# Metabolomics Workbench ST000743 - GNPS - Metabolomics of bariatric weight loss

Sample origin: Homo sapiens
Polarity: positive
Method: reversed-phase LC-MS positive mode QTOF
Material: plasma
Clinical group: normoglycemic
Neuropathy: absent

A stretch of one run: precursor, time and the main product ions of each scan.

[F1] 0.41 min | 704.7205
m_z: [112.8960, 234.9162, 268.8301, 270.8271, 292.8752, 294.8729, 310.8458, 312.8453, 332.8946, 506.8000, 508.7949, 524.7376, 606.7671, 704.7263]
ab: [12, 13, 11, 17, 31, 21, 19, 14, 12, 12, 34, 26, 56, 100]

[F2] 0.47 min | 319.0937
m_z: [94.9291, 122.9245, 136.9397, 138.9379, 160.9012, 176.9349, 218.9438, 220.9003, 220.9407, 221.0336, 234.9152, 236.9151, 274.9092, 319.0972]
ab: [4, 1, 23, 33, 1, 1, 8, 2, 17, 2, 2, 11, 6, 100]

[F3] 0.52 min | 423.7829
m_z: [325.9258, 341.9688, 342.1450, 347.0182, 407.2976]
ab: [39, 20, 40, 100, 87]

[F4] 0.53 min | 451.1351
m_z: [112.8948, 136.9417, 292.8710, 340.2725, 352.8901, 353.1803, 368.8629, 369.1682, 390.9816, 391.0981, 415.3051, 416.3127, 433.3114, 451.1318]
ab: [2, 2, 1, 4, 2, 2, 4, 2, 11, 2, 26, 3, 8, 100]

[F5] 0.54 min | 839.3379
m_z: [425.1361, 453.1666, 839.3389]
ab: [49, 100, 12]

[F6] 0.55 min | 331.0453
m_z: [98.9860, 149.0216, 163.0568, 181.0650, 207.0454, 225.0562, 251.0314, 269.0449, 278.2179, 287.0544, 296.2326, 314.1508, 314.2433, 331.0450]
ab: [4, 3, 4, 5, 15, 15, 8, 19, 3, 23, 8, 4, 3, 100]

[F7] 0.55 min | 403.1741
m_z: [91.0553, 119.0500, 129.0526, 147.0621, 176.8819, 265.1110, 267.1281, 283.1164, 305.0844, 305.1534, 320.9544, 321.1474, 385.1658, 387.1799]
ab: [10, 100, 13, 10, 11, 31, 33, 94, 14, 24, 13, 30, 25, 33]

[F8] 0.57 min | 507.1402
m_z: [409.1627, 425.1347, 507.1370]
ab: [5, 100, 11]

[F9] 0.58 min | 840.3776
m_z: [425.1354, 426.1397, 453.1665, 454.1705]
ab: [29, 27, 94, 100]

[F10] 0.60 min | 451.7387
m_z: [354.0806, 354.1005, 373.2706, 398.3112, 405.3333, 415.2950, 415.3187, 416.3024, 416.3293, 417.2909, 433.3102, 433.3417, 434.3310]
ab: [18, 12, 9, 20, 7, 53, 30, 45, 65, 100, 48, 20, 41]

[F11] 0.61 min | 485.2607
m_z: [71.0621, 124.9909, 284.1763, 327.2230, 425.1322, 427.1310, 431.3476, 450.3212, 450.3457, 468.3537, 485.2652]
ab: [29, 1, 2, 1, 5, 2, 1, 1, 1, 1, 100]

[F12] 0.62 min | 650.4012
m_z: [119.0846, 135.0772, 219.1738, 281.1447, 415.2124, 438.2090, 453.1696, 454.1714, 650.3993]
ab: [3, 1, 45, 2, 11, 1, 3, 15, 100]

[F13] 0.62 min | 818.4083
m_z: [119.0861, 135.0810, 281.1392, 387.1799, 404.2057, 415.2109, 432.2377, 818.4072]
ab: [9, 2, 4, 29, 19, 100, 60, 43]

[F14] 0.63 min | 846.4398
m_z: [119.0861, 135.0806, 281.1387, 295.1180, 397.2013, 415.2107, 432.2373, 846.4408]
ab: [13, 4, 10, 3, 3, 100, 53, 22]

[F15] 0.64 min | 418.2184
m_z: [119.0851, 120.0887, 121.0923, 133.0704, 135.0800, 136.0808, 137.0850, 283.1470, 298.1296, 400.2056, 401.1784, 401.2046, 401.3400, 418.2180]
ab: [25, 31, 9, 2, 3, 2, 2, 2, 2, 3, 3, 3, 2, 100]

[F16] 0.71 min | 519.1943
m_z: [437.1924, 453.1671, 459.1718, 519.1945]
ab: [100, 2, 7, 19]

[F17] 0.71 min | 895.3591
m_z: [453.1661, 454.1693, 455.1730, 481.1613, 481.2982, 895.3719]
ab: [57, 2, 4, 100, 2, 31]

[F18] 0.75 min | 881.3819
m_z: [453.1665, 467.1825, 881.3857]
ab: [51, 100, 32]

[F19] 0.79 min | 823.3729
m_z: [409.1712, 437.1943, 453.1693, 454.1714, 455.1684, 823.3763]
ab: [28, 100, 8, 4, 7, 66]

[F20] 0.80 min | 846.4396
m_z: [119.0863, 135.0809, 281.1388, 415.2119, 432.2386, 846.4428]
ab: [9, 2, 7, 100, 29, 17]

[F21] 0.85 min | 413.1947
m_z: [105.0695, 111.0453, 115.0746, 119.0844, 129.0563, 133.0649, 135.0828, 151.0740, 263.1286, 279.1213, 353.0350, 377.2940, 395.1921, 413.1977]
ab: [6, 4, 18, 5, 10, 92, 4, 4, 31, 70, 9, 8, 27, 100]

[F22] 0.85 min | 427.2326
m_z: [59.0627, 119.0858, 239.1976, 284.1739, 373.3001, 390.9876, 391.3114, 391.3290, 391.3463, 409.3381, 410.2125, 410.3166, 427.2339]
ab: [21, 1, 1, 1, 1, 1, 1, 1, 1, 1, 1, 2, 100]

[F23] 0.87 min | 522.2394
m_z: [119.0502, 260.9895, 279.1545, 337.0284, 385.1602, 385.1800, 393.0842, 437.1979, 449.1475, 460.1687, 466.1937, 505.2220, 505.3390, 522.2432]
ab: [2, 5, 4, 10, 5, 2, 33, 4, 100, 2, 4, 28, 2, 31]

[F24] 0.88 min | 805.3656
m_z: [391.1755, 437.1931, 805.3683]
ab: [14, 100, 42]

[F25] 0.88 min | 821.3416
m_z: [407.1828, 435.1566, 437.1907, 453.1653]
ab: [77, 2, 100, 88]

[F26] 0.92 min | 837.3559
m_z: [423.1554, 437.1949, 438.1924, 439.1945, 453.1642, 495.2148, 837.3643]
ab: [64, 3, 2, 2, 100, 16, 29]

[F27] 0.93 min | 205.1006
m_z: [57.0720, 65.0407, 115.0520, 121.0239, 149.0243, 187.1522, 188.0760]
ab: [4, 6, 3, 3, 100, 5, 13]

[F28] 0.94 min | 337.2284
m_z: [59.0629, 105.0719, 119.0897, 133.0639, 159.1190, 161.1034, 187.1151, 254.0780, 256.9625, 279.0994, 319.1581]
ab: [100, 3, 7, 12, 6, 2, 5, 4, 3, 8, 8]

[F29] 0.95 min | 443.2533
m_z: [59.0627, 119.0868, 147.1180, 360.9485, 371.3276, 383.2274, 389.3404, 390.3445, 398.2020, 399.1582, 407.3576, 425.1993, 425.3499, 443.2517]
ab: [28, 3, 2, 2, 1, 2, 9, 1, 1, 1, 4, 1, 3, 100]

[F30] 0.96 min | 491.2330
m_z: [59.0627, 135.0786, 389.3357, 403.3623, 409.1915, 419.3435, 431.0004, 431.2246, 432.2197, 437.3339, 454.9803, 455.3566, 473.3588, 491.2297]
ab: [16, 1, 1, 1, 3, 1, 1, 2, 4, 3, 1, 5, 4, 100]

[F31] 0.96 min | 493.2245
m_z: [59.0615, 88.1134, 97.0793, 335.1258, 343.2590, 351.1269, 433.1568, 439.3526, 439.3697, 451.1574, 457.3633, 475.3932, 476.2415, 493.2271]
ab: [10, 3, 7, 3, 2, 3, 4, 7, 3, 2, 4, 4, 2, 100]

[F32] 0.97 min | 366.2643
m_z: [88.1134, 265.1440, 279.0939, 325.1745, 366.2631]
ab: [100, 5, 4, 2, 35]

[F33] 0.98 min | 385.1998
m_z: [59.0626, 105.0673, 107.0871, 133.0650, 235.1311, 251.1289, 265.1462, 303.1494, 325.1716, 347.0266, 367.1961, 385.2011]
ab: [4, 3, 2, 100, 7, 68, 10, 2, 5, 2, 8, 24]

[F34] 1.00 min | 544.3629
m_z: [59.0640, 88.1133, 119.0872, 184.0729, 185.0769, 457.2634, 491.3890, 509.3909, 526.3123, 527.3878, 544.3577]
ab: [1, 17, 1, 4, 1, 1, 1, 1, 2, 1, 100]

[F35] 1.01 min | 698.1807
m_z: [521.1364, 594.1675, 638.1549, 656.1677, 698.1748]
ab: [11, 17, 100, 12, 61]

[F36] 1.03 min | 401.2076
m_z: [59.0631, 88.1135, 89.1158, 133.0621, 134.0678, 160.1134, 187.1126, 233.1236, 234.1189, 249.1135, 338.1793, 384.1943, 384.3210, 401.2048]
ab: [71, 82, 27, 22, 15, 8, 16, 7, 30, 6, 8, 13, 10, 100]

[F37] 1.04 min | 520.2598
m_z: [184.0668, 184.0779, 185.0791, 217.0955, 438.1919, 447.1764, 502.3200, 502.3847, 503.2321, 503.3098, 520.2632]
ab: [2, 4, 3, 6, 2, 8, 4, 4, 100, 3, 9]

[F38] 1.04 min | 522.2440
m_z: [105.0700, 119.0510, 265.1087, 337.0280, 385.1622, 393.0833, 399.1384, 449.1514, 479.2263, 505.2237, 505.3447, 522.2497]
ab: [14, 4, 9, 3, 16, 9, 3, 18, 4, 100, 3, 55]

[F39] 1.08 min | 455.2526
m_z: [59.0629, 319.2449, 391.3523, 419.3512, 420.3409, 437.3540, 438.3241, 453.7329, 455.2545]
ab: [35, 1, 2, 2, 1, 2, 1, 1, 100]

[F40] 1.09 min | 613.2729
m_z: [275.2645, 301.1402, 335.1244, 553.3220, 596.1616, 613.2785]
ab: [2, 16, 100, 4, 4, 19]

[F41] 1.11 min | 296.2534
m_z: [57.0727, 121.0284, 149.0232, 205.0862, 279.1584, 296.2550]
ab: [2, 3, 100, 17, 28, 12]

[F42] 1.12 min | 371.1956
m_z: [59.0629, 115.0803, 143.0912, 157.0998, 159.1217, 185.1348, 203.1434, 221.1516, 268.2711, 275.2773, 289.1542, 353.2419, 355.0747, 371.1972]
ab: [74, 2, 4, 4, 2, 6, 3, 4, 6, 5, 2, 3, 3, 100]

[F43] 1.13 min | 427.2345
m_z: [59.0624, 88.1143, 115.0858, 119.0892, 149.0874, 262.9899, 276.1280, 293.1437, 307.1390, 345.2252, 367.2115, 371.1668, 395.1951, 427.2400]
ab: [18, 3, 2, 6, 4, 2, 3, 4, 2, 1, 2, 3, 4, 100]

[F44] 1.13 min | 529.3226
m_z: [59.0636, 371.2288, 372.2314, 440.3749, 456.2949, 476.3724, 494.3802, 494.4083, 511.4165, 512.3123, 512.3705, 512.3950, 527.7142, 529.3230]
ab: [4, 1, 1, 1, 2, 7, 5, 4, 1, 2, 3, 18, 1, 100]

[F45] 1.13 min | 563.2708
m_z: [59.0659, 119.0930, 149.1287, 267.1726, 267.1826, 285.1719, 483.4206, 501.2520, 503.2109, 503.2401, 503.2952, 527.3041, 527.3171]
ab: [53, 4, 14, 38, 50, 13, 17, 34, 100, 9, 82, 44, 35]

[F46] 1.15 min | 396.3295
m_z: [89.0612, 133.0895, 177.1109, 207.1028, 229.2163, 239.1472, 263.1367, 273.2442, 343.2657, 378.3107, 379.3064, 396.3309]
ab: [7, 7, 4, 3, 3, 22, 3, 4, 4, 2, 100, 73]

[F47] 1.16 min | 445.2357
m_z: [59.0628, 88.1101, 301.1385, 315.1710, 329.0773, 385.2298, 399.3281, 400.2749, 410.3329, 427.3097, 427.3491, 428.2153, 428.2934, 445.2370]
ab: [22, 1, 1, 1, 2, 2, 2, 5, 2, 2, 1, 5, 2, 100]

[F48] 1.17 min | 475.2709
m_z: [59.0630, 60.0654, 120.0904, 135.0777, 162.1364, 393.2857, 429.3823, 439.3393, 440.2480, 457.3486, 457.3784, 458.2503, 458.2652, 475.2726]
ab: [10, 2, 3, 1, 2, 3, 1, 2, 2, 3, 1, 2, 5, 100]

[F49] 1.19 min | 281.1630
m_z: [57.0722, 121.0277, 123.0326, 123.0851, 135.0814, 149.0234, 150.0264, 151.0277, 205.0885, 206.0913, 207.0902, 245.2271, 263.2401, 281.1642]
ab: [4, 5, 4, 2, 4, 63, 91, 100, 5, 9, 22, 5, 5, 37]

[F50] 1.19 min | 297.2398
m_z: [57.0746, 59.0642, 122.0324, 149.0231, 150.0272, 151.1491, 205.0869, 206.0889, 224.0981, 261.2252, 279.1616, 279.2303, 280.1616, 297.2442]
ab: [5, 3, 4, 100, 87, 4, 13, 24, 3, 4, 6, 18, 49, 23]

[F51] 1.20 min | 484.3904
m_z: [88.1129, 177.1110, 291.2628, 389.3371, 389.3513, 395.3311, 403.3566, 413.3372, 421.3688, 425.0948, 431.3529, 449.3600, 467.3683, 484.3882]
ab: [13, 4, 4, 10, 4, 6, 37, 30, 35, 6, 48, 38, 93, 100]

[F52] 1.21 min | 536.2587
m_z: [105.0701, 133.0666, 279.1191, 337.0186, 387.2985, 393.0776, 399.1797, 405.3087, 449.1494, 465.3748, 483.3781, 501.3946, 519.2365, 519.4058]
ab: [11, 8, 7, 6, 8, 10, 12, 6, 19, 11, 15, 54, 100, 35]

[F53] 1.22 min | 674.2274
m_z: [557.1706, 614.1778, 616.1752, 674.2254]
ab: [3, 53, 100, 26]

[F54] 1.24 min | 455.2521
m_z: [59.0641, 119.0838, 228.2334, 313.2278, 391.3459, 391.3676, 395.3549, 397.2074, 401.3399, 402.3370, 419.3526, 419.3736, 438.3468, 455.2546]
ab: [38, 4, 7, 3, 2, 2, 7, 2, 5, 2, 4, 4, 2, 100]

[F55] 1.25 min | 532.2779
m_z: [104.1080, 118.0439, 184.0712, 263.2303, 277.2191, 281.2453, 403.2333, 417.1862, 473.2045, 497.3670, 497.4148, 515.3423, 515.4019, 532.2783]
ab: [4, 1, 1, 1, 1, 2, 1, 1, 14, 1, 1, 1, 1, 100]

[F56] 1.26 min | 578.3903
m_z: [184.0734, 502.3313, 520.3403, 578.3931]
ab: [13, 6, 100, 18]

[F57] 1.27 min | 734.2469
m_z: [616.1766, 674.2269, 734.2427]
ab: [100, 21, 14]

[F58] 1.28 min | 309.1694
m_z: [58.0826, 99.0459, 131.0870, 133.0644, 141.0925, 151.0989, 159.1155, 187.1055, 231.1008, 249.1122, 281.2125, 291.2469, 292.2544, 309.1682]
ab: [7, 10, 9, 91, 18, 7, 20, 10, 100, 43, 20, 15, 66, 50]

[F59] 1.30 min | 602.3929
m_z: [104.1078, 184.0723, 526.3269, 542.3290, 544.3376, 602.3900]
ab: [3, 9, 6, 2, 100, 17]

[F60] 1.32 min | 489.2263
m_z: [59.0631, 103.0836, 105.0771, 119.0842, 135.0804, 249.1251, 282.1375, 392.3448, 416.2195, 471.3446, 471.3875, 472.2743, 472.3493, 489.2255]
ab: [20, 1, 1, 3, 2, 2, 1, 2, 6, 1, 1, 12, 2, 100]

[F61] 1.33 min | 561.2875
m_z: [86.0988, 104.1072, 165.0272, 337.2510, 395.0899, 451.1400, 451.1708, 501.2061, 502.2247, 525.3871, 543.2982, 543.3878, 543.4133, 561.2933]
ab: [1, 2, 1, 2, 1, 4, 9, 1, 12, 1, 2, 1, 2, 100]

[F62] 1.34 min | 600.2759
m_z: [59.0626, 415.2631, 479.1655, 479.1862, 483.2447, 503.1920, 538.1651, 540.2402, 540.2791, 542.3268, 570.2906, 583.4272, 583.4548, 600.2736]
ab: [4, 5, 8, 21, 33, 6, 3, 21, 4, 50, 3, 3, 7, 100]

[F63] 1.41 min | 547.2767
m_z: [59.0636, 104.1072, 119.0865, 133.0869, 184.0734, 185.0777, 248.2122, 291.2352, 292.2323, 404.2353, 529.3529, 530.3801, 545.6310, 547.2802]
ab: [9, 4, 5, 3, 86, 21, 3, 3, 4, 8, 20, 40, 3, 100]

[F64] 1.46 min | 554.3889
m_z: [184.0730, 478.3259, 496.3399, 519.3988, 537.4160, 554.3954]
ab: [31, 3, 100, 5, 2, 19]

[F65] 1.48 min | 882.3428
m_z: [537.1255, 610.1433, 654.1287, 672.1469, 882.3408]
ab: [1, 13, 55, 8, 100]

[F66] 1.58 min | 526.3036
m_z: [104.1079, 133.0840, 385.2767, 459.2629, 465.2424, 467.2752, 475.2209, 483.2540, 485.3009, 491.3548, 491.4012, 509.4002, 518.3275, 526.2961]
ab: [8, 5, 5, 9, 7, 9, 10, 9, 5, 8, 8, 15, 47, 100]

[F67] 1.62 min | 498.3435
m_z: [86.0981, 104.1082, 105.1108, 125.0002, 184.0735, 185.0768, 186.0773, 314.2761, 315.2820, 421.2649, 478.3299, 480.3338, 496.7637, 498.3446]
ab: [1, 5, 2, 1, 19, 9, 7, 1, 1, 1, 1, 14, 1, 100]

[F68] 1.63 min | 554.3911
m_z: [104.1078, 184.0731, 478.3263, 496.3380, 554.3919]
ab: [3, 13, 9, 100, 14]

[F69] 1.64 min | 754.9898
m_z: [104.1074, 184.0725, 459.2490, 478.3276, 496.3375, 497.3293, 507.3277, 518.3196, 754.9845]
ab: [2, 4, 13, 6, 66, 2, 2, 100, 57]

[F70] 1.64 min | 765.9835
m_z: [459.2494, 518.3205, 765.9843]
ab: [18, 100, 28]

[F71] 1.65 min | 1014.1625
m_z: [459.2502, 460.2516, 518.3207, 519.3212, 534.3008, 1014.1484]
ab: [23, 6, 100, 44, 3, 70]

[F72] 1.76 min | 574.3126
m_z: [119.0853, 133.0637, 149.0229, 184.0748, 205.0857, 271.1364, 279.1596, 289.1459, 296.1840, 421.2064, 423.2204, 539.2842, 557.2922]
ab: [24, 2, 43, 4, 35, 4, 97, 4, 4, 18, 15, 8, 100]

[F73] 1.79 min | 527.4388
m_z: [59.0652, 104.1024, 184.0823, 283.2576, 301.1417, 468.2701, 468.2875, 491.2912, 509.2786, 510.3398, 510.3649, 510.4004, 510.4192, 527.4402]
ab: [18, 3, 3, 3, 7, 7, 8, 5, 5, 2, 6, 2, 5, 100]

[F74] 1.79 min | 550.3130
m_z: [119.0860, 133.0654, 184.0719, 235.1502, 237.1617, 277.1790, 279.1270, 413.1971, 435.1655, 447.2439, 490.3016, 491.2274, 533.2916, 550.3165]
ab: [8, 2, 15, 3, 5, 4, 2, 5, 3, 2, 3, 4, 24, 100]

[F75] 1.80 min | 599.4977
m_z: [59.0631, 184.0734, 219.1758, 319.1951, 320.2624, 470.2129, 485.2782, 545.3550, 563.3673, 581.3494, 581.4608, 582.2599, 582.4915, 599.4933]
ab: [10, 1, 1, 15, 1, 1, 1, 1, 1, 1, 1, 1, 1, 100]

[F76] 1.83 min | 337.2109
m_z: [59.0630, 89.0596, 90.0648, 107.0708, 133.0856, 151.0975, 152.1011, 169.1630, 279.0930, 319.1931, 319.2880, 320.2885, 337.2127]
ab: [100, 10, 2, 3, 3, 35, 20, 3, 4, 46, 5, 30, 68]

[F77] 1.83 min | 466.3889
m_z: [131.0841, 221.1260, 235.1517, 236.1530, 238.1678, 279.2270, 332.1463, 387.3177, 389.3458, 395.3288, 403.3594, 413.3410, 431.3539, 449.3572]
ab: [7, 6, 14, 33, 12, 14, 21, 6, 35, 11, 73, 73, 100, 88]

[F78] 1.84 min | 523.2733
m_z: [59.0622, 86.0972, 104.1074, 105.1109, 125.0007, 184.0733, 185.0764, 340.2921, 446.2708, 505.3485, 521.6943, 523.2692]
ab: [4, 3, 23, 6, 5, 100, 28, 6, 3, 61, 5, 10]

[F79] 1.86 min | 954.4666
m_z: [616.1755, 674.2252, 954.4681]
ab: [100, 39, 29]

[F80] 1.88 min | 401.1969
m_z: [240.2321, 281.1897, 319.1966, 341.1057, 341.1832, 341.2220, 343.2926, 352.2931, 360.2192, 366.2061, 383.3134, 384.3061, 384.3296, 401.1972]
ab: [2, 2, 11, 2, 20, 1, 1, 1, 1, 1, 1, 1, 1, 100]

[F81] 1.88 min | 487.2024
m_z: [59.0661, 157.0619, 219.0542, 353.1112, 353.1269, 353.1476, 428.2931, 434.3697, 443.3394, 451.3406, 451.4036, 469.3974, 470.3898, 487.2009]
ab: [1, 1, 11, 1, 5, 2, 2, 5, 2, 1, 1, 3, 5, 100]

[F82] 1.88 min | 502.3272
m_z: [86.0946, 104.1086, 339.2872, 401.2008, 441.2316, 443.2528, 459.2506, 461.2286, 467.3879, 485.2858, 485.3560, 502.3241]
ab: [1, 3, 2, 1, 2, 33, 15, 1, 1, 2, 2, 100]

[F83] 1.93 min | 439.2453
m_z: [135.0798, 207.0996, 263.1245, 267.2851, 319.1947, 320.1942, 379.2152, 422.3645, 439.2477]
ab: [5, 3, 4, 2, 100, 3, 18, 2, 43]

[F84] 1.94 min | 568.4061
m_z: [184.0733, 492.3449, 510.3546, 568.4078]
ab: [11, 7, 100, 15]

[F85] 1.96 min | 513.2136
m_z: [104.1070, 105.1098, 184.0735, 185.0765, 186.0782, 187.0795, 393.1764, 457.1495, 460.3854, 477.3923, 478.3841, 495.3536, 496.4069, 513.2122]
ab: [5, 3, 23, 13, 16, 3, 5, 100, 3, 3, 6, 18, 8, 38]

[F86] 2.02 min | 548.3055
m_z: [104.1079, 119.0863, 133.0649, 184.0733, 235.1485, 263.1285, 307.1169, 397.2009, 411.1801, 489.2380, 531.2731, 548.3067]
ab: [3, 39, 9, 3, 3, 14, 6, 16, 10, 14, 100, 91]

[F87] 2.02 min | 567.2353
m_z: [59.0632, 403.2800, 447.2739, 465.2920, 507.2909, 507.3205, 509.3801, 509.4011, 510.3625, 526.2379, 531.4316, 549.4402, 550.4667, 567.2390]
ab: [12, 2, 5, 1, 1, 2, 5, 2, 2, 2, 3, 1, 2, 100]

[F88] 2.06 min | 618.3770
m_z: [88.1131, 531.2774, 559.1693, 616.3963, 618.3779]
ab: [27, 2, 2, 1, 100]

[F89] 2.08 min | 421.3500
m_z: [59.0618, 89.0623, 133.0848, 231.0080, 239.1512, 257.0039, 279.2248, 319.2067, 320.1871, 320.2043, 361.1785, 403.3616, 404.2762, 404.3103]
ab: [19, 53, 37, 22, 100, 17, 6, 25, 19, 16, 20, 7, 29, 14]

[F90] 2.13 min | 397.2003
m_z: [91.0553, 107.0868, 111.0476, 119.0237, 119.0859, 133.0645, 135.0821, 197.1245, 207.1074, 263.1282, 296.2006, 337.2193, 380.3260, 397.1998]
ab: [2, 2, 2, 2, 44, 4, 6, 3, 3, 20, 6, 2, 4, 100]

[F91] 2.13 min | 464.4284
m_z: [88.1126, 171.1382, 223.1685, 292.3006, 310.3165, 390.2576, 401.3424, 411.3289, 429.3285, 446.3049, 447.2202, 447.3342, 447.3565, 464.4289]
ab: [54, 85, 11, 37, 9, 18, 10, 21, 52, 20, 19, 14, 8, 100]
